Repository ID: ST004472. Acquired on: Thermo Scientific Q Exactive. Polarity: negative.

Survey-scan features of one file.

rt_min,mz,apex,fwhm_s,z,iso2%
10.75,180.926,2.7e4,56,-,-
10.75,180.941,2.3e4,69,-,-
10.75,185.963,2.3e4,34,-,-
10.75,186.958,2.1e4,43,-,-
10.75,272.921,1.9e4,37,-,-
10.75,222.968,1.9e4,134,-,-
10.75,331.959,1.9e4,38,-,-
10.75,292.923,1.6e4,22,-,-
10.75,199.007,1.4e4,55,-,-
10.75,196.983,1.4e4,52,-,-
10.75,368.977,1.2e4,41,-,-
10.75,217.959,1.1e4,30,-,-
10.75,84.020,8.8e3,18,-,-
10.75,209.949,8.6e3,12,-,-
10.77,252.930,2.6e4,40,-,-
10.77,201.928,1.8e4,65,-,-
10.77,250.939,1.8e4,38,-,-
10.77,247.937,1.6e4,37,-,-
10.77,112.051,1.1e4,27,-,-
10.77,262.929,1.1e4,37,-,-
10.77,103.003,1.0e4,33,-,-
10.77,117.075,9.1e3,12,-,-
10.77,355.920,8.9e3,16,-,-
10.80,267.900,2.6e4,59,-,-
10.80,184.968,2.0e4,46,-,-
10.80,313.909,1.5e4,53,-,-
10.80,289.891,1.4e4,34,-,-
10.80,223.919,1.4e4,50,-,-
10.80,191.107,1.3e4,34,-,-
10.80,265.904,1.0e4,13,-,-
10.82,243.938,1.6e4,75,-,-
10.82,265.929,1.2e4,37,-,-
10.82,228.205,1.0e4,7,-,-
10.85,74.962,1.5e4,49,-,-
10.85,126.019,8.8e3,18,-,-
10.87,108.045,1.2e4,18,-,-
10.90,157.871,1.7e4,44,-,-
10.90,283.931,1.7e4,92,-,-
10.90,111.025,1.3e4,52,-,-
10.90,127.026,1.2e4,10,-,-
10.90,178.984,9.0e3,12,-,-
10.90,120.045,8.6e3,13,-,-
10.92,225.911,1.9e4,38,-,-
10.92,246.898,1.5e4,40,-,-
10.92,197.097,1.0e4,25,-,-
10.92,197.154,9.4e3,13,-,-
10.95,153.922,1.2e4,35,-,-
10.95,178.984,1.0e4,12,-,-
11.00,77.015,4.7e4,13,-,-
11.00,147.022,3.1e4,38,-,-
11.00,117.001,8.6e3,13,-,-
11.02,134.973,1.2e4,12,-,-
11.02,221.066,9.8e3,19,-,-
11.07,216.902,3.7e4,19,-,-
11.07,200.935,2.7e4,16,-,-
11.07,150.056,1.1e4,27,-,-
11.07,235.121,1.1e4,24,-,-
11.07,167.035,1.0e4,16,-,-
11.07,388.993,1.0e4,18,-,-
11.09,77.015,4.9e4,10,-,-
11.09,177.967,4.2e4,103,-,-
11.09,217.106,4.1e4,16,-,-
11.09,147.023,2.7e4,16,-,-
11.09,121.072,2.1e4,12,-,-
11.09,120.987,2.1e4,12,-,-
11.09,146.909,1.9e4,15,-,-
11.09,75.029,1.8e4,12,-,-
11.09,141.030,1.6e4,9,-,-
11.09,95.010,1.3e4,9,-,-
11.09,217.959,1.2e4,18,-,-
11.09,127.015,1.1e4,41,-,-
11.09,257.015,1.0e4,24,-,-
11.09,197.994,9.7e3,28,-,-
11.12,157.872,2.8e4,38,-,-
11.12,109.015,2.0e4,47,-,-
11.12,155.947,1.6e4,38,-,-
11.12,284.032,1.4e4,37,-,-
11.12,138.031,1.2e4,24,-,-
11.12,205.997,1.0e4,9,-,-
11.12,226.145,9.9e3,12,-,-
11.14,136.863,2.2e4,25,-,-
11.14,298.923,9.3e3,12,-,-
11.14,102.019,8.6e3,10,-,-
11.17,293.999,1.1e4,22,-,-
11.19,105.955,1.3e4,18,-,-
11.19,224.023,1.2e4,13,-,-
11.19,194.093,1.0e4,13,-,-
11.22,178.985,1.5e4,15,-,-
11.22,365.934,8.7e3,15,-,-
11.24,155.874,5.8e4,47,-,-
11.24,77.015,5.5e4,7,-,-
11.26,227.015,7.8e3,15,-,-
11.29,217.104,5.4e4,28,-,-
11.29,201.116,3.7e4,12,-,-
11.29,121.072,2.4e4,55,-,-
11.29,281.248,1.4e4,63,-,-
11.29,234.158,1.1e4,53,-,-
11.31,204.000,6.6e4,107,-,-
11.31,136.863,2.8e4,10,-,-
11.31,306.990,1.9e4,160,-,-
11.31,383.984,1.9e4,107,-,-
11.31,178.985,1.3e4,9,-,-
11.31,480.956,1.2e4,15,-,-
11.31,244.906,9.3e3,9,-,-
11.34,219.977,5.9e4,49,-,-
11.34,286.003,3.9e4,91,-,-
11.34,187.010,2.5e4,41,-,-
11.34,368.006,2.1e4,94,-,-
11.34,470.995,1.5e4,56,-,-
11.34,163.076,1.1e4,68,-,-
11.36,235.973,4.2e4,44,-,-
11.36,176.981,4.0e4,104,-,-
11.36,218.999,3.9e4,41,-,-
11.36,258.984,1.2e4,40,-,-
11.36,354.972,1.1e4,34,-,-
11.36,302.947,9.5e3,18,-,-
11.36,141.036,9.4e3,12,-,-
11.39,264.946,2.0e4,37,-,-
11.39,367.029,1.3e4,40,-,-
11.39,272.969,1.3e4,15,-,-
11.39,210.959,1.2e4,15,-,-
11.39,112.051,1.2e4,23,-,-
11.39,496.988,1.0e4,18,-,-
11.41,162.019,7.3e4,28,-,-
11.41,322.967,7.3e4,146,-,-
11.41,301.980,3.2e4,46,-,-
11.41,157.035,2.9e4,46,-,-
11.41,546.981,1.5e4,41,-,-
11.41,425.040,1.4e4,21,-,-
11.41,450.009,1.2e4,22,-,-
11.41,180.030,1.1e4,10,-,-
11.43,381.009,9.7e4,41,-,-
11.43,77.015,6.1e4,9,-,-
11.43,216.900,6.1e4,23,-,-
11.43,200.934,4.3e4,35,-,-
11.43,192.958,3.3e4,43,-,-
11.43,122.025,3.2e4,22,-,-
11.43,338.941,1.3e4,60,-,-
11.43,127.996,1.3e4,34,-,-
11.43,191.107,1.2e4,13,-,-
11.43,174.918,9.9e3,18,-,-
11.43,340.987,9.8e3,13,-,-
11.46,224.803,5.9e4,38,-,-
11.46,115.003,5.4e4,18,-,-
11.46,202.987,3.7e4,43,-,-
11.46,226.801,2.9e4,38,-,-
11.46,74.988,2.6e4,100,-,-
11.46,150.948,2.4e4,118,-,-
11.46,238.990,2.2e4,35,-,-
11.46,318.995,2.0e4,37,-,-
11.46,538.998,1.4e4,18,-,-
11.46,123.009,1.3e4,52,-,-
11.46,464.978,1.1e4,7,-,-
11.46,628.984,1.0e4,15,-,-
11.46,224.993,1.0e4,26,-,-
11.46,137.986,1.0e4,23,-,-
11.46,422.914,1.0e4,16,-,-
11.46,129.030,9.9e3,44,-,-
11.48,314.946,5.8e4,38,-,-
11.48,441.017,4.6e4,35,-,-
11.48,134.866,4.5e4,38,-,-
11.48,136.863,3.7e4,15,-,-
11.48,456.995,3.3e4,32,-,-
11.48,463.012,3.1e4,43,-,-
11.48,523.020,2.3e4,26,-,-
11.48,238.969,1.9e4,49,-,-
11.48,105.955,1.7e4,21,-,-
11.48,398.953,1.7e4,38,-,-
11.48,356.943,1.4e4,40,-,-
11.51,77.015,6.7e4,36,-,-
11.51,175.996,3.2e4,50,-,-
11.51,259.970,3.0e4,96,-,-
11.51,332.981,2.8e4,32,-,-
11.51,414.985,2.5e4,34,-,-
11.51,317.004,2.4e4,41,-,-
11.51,274.961,1.7e4,40,-,-
11.51,290.971,1.5e4,35,-,-
11.51,486.973,1.5e4,106,-,-
11.51,396.983,1.3e4,15,-,-
11.51,438.946,1.2e4,16,-,-
11.51,140.035,1.1e4,21,-,-
11.51,143.054,1.1e4,13,-,-
11.51,294.000,1.1e4,6,-,-
11.51,138.031,9.9e3,18,-,-
11.51,83.049,8.8e3,21,-,-
11.53,365.031,8.6e4,46,-,-
11.53,374.992,7.4e4,31,-,-
11.53,134.865,7.3e4,37,-,-
11.53,343.037,3.0e4,32,-,-
11.53,75.029,2.8e4,22,-,-
11.53,121.072,2.6e4,24,-,-
11.53,316.979,2.1e4,40,-,-
11.53,252.970,2.0e4,41,-,-
11.53,209.009,1.2e4,19,-,-
11.53,316.950,1.1e4,34,-,-
11.53,108.045,1.0e4,49,-,-
11.53,167.035,1.0e4,16,-,-
11.53,148.040,1.0e4,70,-,-
11.53,133.077,9.1e3,15,-,-
11.56,158.989,3.9e4,109,-,-
